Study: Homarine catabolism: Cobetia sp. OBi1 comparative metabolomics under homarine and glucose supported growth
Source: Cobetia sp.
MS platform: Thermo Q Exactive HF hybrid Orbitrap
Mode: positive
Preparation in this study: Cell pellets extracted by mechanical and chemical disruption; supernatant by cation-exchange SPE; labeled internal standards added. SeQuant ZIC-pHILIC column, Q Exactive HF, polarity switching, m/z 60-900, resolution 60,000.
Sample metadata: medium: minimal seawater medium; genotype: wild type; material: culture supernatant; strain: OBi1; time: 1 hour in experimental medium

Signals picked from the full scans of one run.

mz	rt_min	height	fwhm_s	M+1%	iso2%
127.073	8.29	9.0e4	49	-	-
251.223	8.29	2.5e4	44	-	-
156.052	8.31	8.7e4	17	-	-
113.033	8.31	3.9e4	17	-	-
148.087	8.31	3.0e4	95	-	-
358.131	8.31	2.8e4	70	-	-
314.147	8.31	2.5e4	70	-	-
153.091	8.31	2.4e4	34	-	-
304.104	8.31	2.3e4	6	-	-
112.113	8.31	2.1e4	7	-	-
124.076	8.31	2.1e4	6	-	-
340.349	8.31	2.0e4	20	-	-
210.930	8.31	2.0e4	9	-	-
112.040	8.32	1.3e5	14	-	-
105.045	8.32	6.7e4	7	-	-
226.108	8.32	3.2e4	123	-	-
216.107	8.32	3.2e4	21	-	-
164.137	8.32	2.7e4	44	-	-
151.098	8.32	2.6e4	66	-	-
680.481	8.32	2.3e4	32	-	-
371.093	8.32	2.2e4	51	-	-
449.338	8.32	2.2e4	6	-	-
388.212	8.32	1.7e4	17	-	-
240.233	8.32	1.6e4	6	-	-
154.057	8.34	1.5e5	17	-	-
138.028	8.34	1.0e5	15	-	-
393.153	8.34	5.4e4	16	-	-
152.057	8.34	4.3e4	26	-	-
309.101	8.34	3.6e4	14	-	-
152.082	8.34	3.1e4	54	-	-
121.029	8.34	2.7e4	55	-	-
140.071	8.34	2.5e4	38	-	-
289.176	8.34	2.3e4	28	-	-
282.031	8.34	2.3e4	20	-	-
663.455	8.34	2.0e4	9	-	-
316.285	8.34	1.7e4	6	-	-
154.051	8.35	9.7e4	19	-	-
88.113	8.35	6.3e4	34	-	-
329.280	8.35	5.8e4	59	-	-
161.096	8.35	5.1e4	25	-	-
